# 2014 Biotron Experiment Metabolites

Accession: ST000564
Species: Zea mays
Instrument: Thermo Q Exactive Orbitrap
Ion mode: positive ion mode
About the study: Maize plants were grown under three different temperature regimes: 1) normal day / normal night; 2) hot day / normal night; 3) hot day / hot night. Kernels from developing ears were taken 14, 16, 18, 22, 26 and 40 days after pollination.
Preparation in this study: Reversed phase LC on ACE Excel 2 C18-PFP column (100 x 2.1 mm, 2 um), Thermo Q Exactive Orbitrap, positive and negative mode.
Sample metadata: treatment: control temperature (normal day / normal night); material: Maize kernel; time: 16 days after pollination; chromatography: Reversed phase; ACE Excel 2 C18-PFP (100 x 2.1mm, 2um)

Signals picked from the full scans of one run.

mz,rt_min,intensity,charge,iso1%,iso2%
130.0083,6.17,2.1e5,-,-,-
123.0555,6.17,1.3e5,-,-,-
131.9746,6.18,2.1e5,-,-,-
180.9900,6.19,1.9e5,-,-,-
126.9900,6.19,8.9e4,-,-,-
229.1547,6.21,2.7e5,1,13,-
132.1023,6.21,1.7e5,-,-,-
123.0556,6.21,1.3e5,-,-,-
89.5073,6.23,2.6e5,-,-,-
110.5223,6.24,2.1e5,-,-,-
70.0132,6.24,6.9e5,-,-,-
235.9623,6.24,1.1e5,-,-,-
92.5229,6.26,3.4e5,-,-,-
123.0555,6.28,1.3e5,-,-,-
70.0132,6.30,6.7e5,-,-,-
89.5073,6.31,3.3e5,-,-,-
110.5223,6.33,2.6e5,-,-,-
352.5431,6.33,1.2e5,2,26,-
333.5690,6.33,6.0e5,2,25,-
279.1013,6.33,2.2e5,1,13,-
100.5107,6.34,2.3e5,-,-,-
73.0656,6.34,2.0e5,-,-,-
131.0494,6.35,1.6e5,-,-,-
116.0024,6.35,1.1e5,-,-,-
82.5379,6.36,4.9e5,-,-,-
89.5073,6.36,3.9e5,-,-,-
110.5223,6.36,3.4e5,-,-,-
101.5283,6.36,1.5e5,-,-,-
149.0600,6.37,2.5e5,-,-,-
123.0555,6.37,1.4e5,-,-,-
167.0837,6.37,1.5e5,-,-,-
103.0547,6.37,1.2e5,-,-,-
90.5075,6.37,9.2e4,-,-,-
152.0570,6.38,1.3e6,1,5,-
306.0804,6.38,4.3e5,1,10,-
132.0038,6.38,3.8e5,-,-,-
210.0502,6.38,1.2e5,-,-,-
84.0815,6.38,8.7e4,-,-,-
250.0384,6.38,1.1e5,-,-,-
241.1544,6.39,2.0e5,-,-,-
82.0229,6.39,1.3e5,-,-,-
166.1421,6.39,1.0e5,-,-,-
89.5073,6.40,3.8e5,-,-,-
156.9664,6.40,1.6e5,-,-,-
70.0132,6.42,5.8e5,-,-,-
83.5366,6.42,9.1e4,-,-,-
89.5073,6.44,4.9e5,-,-,-
193.9891,6.45,1.7e5,-,-,-
172.9566,6.45,1.2e5,-,-,-
173.0786,6.45,1.2e5,-,-,-
176.1396,6.46,9.5e4,-,-,-
79.0187,6.48,9.7e5,-,-,-
70.0132,6.48,6.5e5,-,-,-
91.5245,6.48,1.2e5,-,-,-
110.5223,6.49,4.5e5,-,-,-
123.0556,6.49,1.4e5,-,-,-
89.5073,6.51,4.8e5,-,-,-
91.0282,6.51,8.9e5,-,-,-
124.0397,6.51,9.6e4,-,-,-
79.0187,6.52,9.1e5,-,-,-
89.5073,6.53,5.4e5,-,-,-
146.1179,6.53,2.5e5,-,-,-
90.5074,6.53,1.2e5,-,-,-
110.5223,6.54,4.6e5,-,-,-
124.0374,6.55,1.2e5,-,-,-
98.0143,6.56,1.7e5,-,-,-
99.0144,6.57,2.4e5,-,-,-
110.5223,6.57,4.6e5,-,-,-
123.0491,6.57,2.1e5,-,-,-
464.0822,6.58,2.7e5,1,17,-
540.1427,6.61,1.2e5,1,24,-
164.0742,6.61,3.8e5,1,7,-
138.0552,6.63,3.1e5,1,12,-
322.0901,6.63,1.4e5,-,-,-
538.1270,6.64,7.9e5,1,21,9
288.5412,6.64,3.8e5,2,22,-
204.0869,6.64,3.7e5,1,9,-
123.0491,6.64,1.3e5,-,-,-
110.5224,6.64,5.2e5,-,-,-
123.0809,6.65,1.6e5,-,-,-
186.0765,6.65,1.1e5,-,-,-
226.0686,6.67,9.9e4,-,-,-
70.0132,6.68,5.1e5,-,-,-
151.0575,6.70,2.3e5,2,14,-
162.5654,6.70,2.3e5,2,18,-
139.5494,6.70,1.2e5,-,-,-
142.5538,6.70,1.2e5,-,-,-
150.0384,6.70,1.1e5,-,-,-
142.0521,6.70,1.2e6,-,-,-
130.5443,6.70,2.6e5,-,-,-
90.5074,6.70,1.2e5,-,-,-
247.0487,6.70,1.1e5,-,-,-
70.0132,6.71,5.4e5,-,-,-
386.1085,6.71,1.0e5,-,-,-
413.1422,6.71,9.7e4,-,-,-
232.1180,6.72,2.1e5,1,11,-
94.5462,6.74,1.2e5,-,-,-
150.0497,6.74,2.1e5,-,-,-
180.0634,6.75,7.6e5,-,-,-
242.1000,6.75,3.9e5,1,12,-
170.5628,6.75,3.6e5,2,20,-
176.0742,6.75,2.4e5,-,-,-
112.0762,6.75,1.9e5,-,-,-
159.0548,6.75,1.2e5,-,-,-
203.1391,6.75,1.4e5,-,-,-
160.0578,6.76,1.1e5,-,-,-
139.5445,6.77,3.7e5,-,-,-
113.0360,6.78,1.0e5,-,-,-
148.5497,6.78,8.9e4,-,-,-
216.0996,6.78,2.2e5,-,-,-
70.0132,6.79,5.6e5,-,-,-
91.0252,6.79,1.6e5,-,-,-
233.6239,6.80,2.2e5,2,23,-
123.0491,6.82,6.5e5,-,-,-
131.5531,6.82,8.9e4,-,-,-
194.1179,6.82,6.7e5,-,-,-
432.1284,6.82,1.5e5,1,23,-
100.0293,6.82,1.4e5,-,-,-
126.0553,6.82,1.3e5,-,-,-
162.9985,6.83,1.4e6,-,-,-
94.5461,6.83,1.3e5,-,-,-
89.5073,6.83,7.7e5,-,-,-
77.9993,6.84,1.1e5,-,-,-
70.0132,6.84,5.3e5,-,-,-
155.0237,6.85,9.8e4,-,-,-
217.1049,6.87,5.4e5,1,10,-
240.1806,6.87,3.4e5,1,12,-
195.1231,6.87,1.9e5,-,-,-
165.1138,6.88,9.8e4,-,-,-
70.0132,6.89,6.0e5,-,-,-
89.5073,6.89,8.3e5,-,-,-
94.5462,6.90,1.4e5,-,-,-
162.0023,6.91,1.4e5,-,-,-
123.0491,6.92,3.1e5,-,-,-
111.0920,6.92,1.3e5,-,-,-
171.0653,6.93,1.5e5,-,-,-
227.0626,6.93,9.2e4,2,30,-
143.0398,6.94,3.5e5,-,-,-
173.6390,6.94,2.4e5,2,23,-
94.5467,6.94,1.4e5,-,-,-
190.9930,6.95,5.9e5,-,-,-
163.9981,6.95,1.2e5,-,-,-
110.5224,6.96,7.0e5,-,-,-
164.9942,6.96,2.6e5,-,-,-
126.1282,6.96,1.5e5,-,-,-
91.0282,6.97,8.5e5,-,-,-
70.0132,6.97,6.0e5,-,-,-
123.0491,6.97,3.7e5,-,-,-
97.5151,6.98,2.8e5,-,-,-
181.0861,6.98,1.2e5,-,-,-
161.0031,6.98,1.4e5,-,-,-
70.0132,6.99,5.6e5,-,-,-
210.1127,6.99,1.3e5,-,-,-
176.1396,7.02,1.0e5,-,-,-
91.0252,7.03,1.4e5,-,-,-
94.5465,7.03,1.5e5,-,-,-
113.0361,7.05,1.3e5,-,-,-
167.4952,7.05,1.1e5,-,-,-
90.5075,7.06,1.5e5,-,-,-
122.0969,7.07,8.9e4,-,-,-
311.1235,7.08,3.0e5,-,-,-
94.5463,7.09,1.6e5,-,-,-
91.0252,7.09,1.2e5,-,-,-
126.0392,7.09,1.2e5,-,-,-
99.0129,7.09,9.5e4,-,-,-
89.5073,7.10,9.0e5,-,-,-
181.0859,7.13,3.4e5,1,13,-
218.9845,7.13,2.9e5,-,-,-
70.0132,7.13,4.8e5,-,-,-
355.0997,7.13,3.6e5,1,17,-
97.9920,7.13,3.6e5,-,-,-
136.1052,7.13,1.9e5,-,-,-
171.0652,7.13,1.8e5,-,-,-
102.0076,7.13,1.7e5,-,-,-
206.5494,7.14,1.5e5,-,-,-
158.4898,7.14,1.3e5,-,-,-
91.0252,7.14,1.4e5,-,-,-
110.5223,7.15,7.7e5,-,-,-
171.9931,7.16,9.9e5,-,-,-
180.1597,7.16,8.2e5,-,-,-
70.0132,7.16,5.3e5,-,-,-
152.1282,7.16,1.9e5,-,-,-
89.0606,7.16,1.6e5,-,-,-
123.0555,7.16,1.1e5,-,-,-
128.0548,7.17,3.3e5,-,-,-
134.0365,7.17,3.3e5,-,-,-
117.0915,7.17,1.9e5,-,-,-
130.0865,7.17,1.1e5,-,-,-
208.1332,7.18,1.5e5,1,17,-
129.0550,7.18,1.2e5,-,-,-
347.1313,7.18,3.2e5,1,15,-
342.1761,7.18,1.6e5,-,-,-
116.5469,7.18,1.4e5,-,-,-
202.5654,7.19,7.1e5,2,17,-
70.0132,7.19,4.7e5,-,-,-
205.5416,7.19,2.0e5,2,14,-
261.1313,7.19,1.5e6,1,11,-
284.2066,7.19,9.7e5,1,13,-
239.1489,7.19,5.3e5,1,12,-
94.5464,7.19,1.9e5,-,-,-
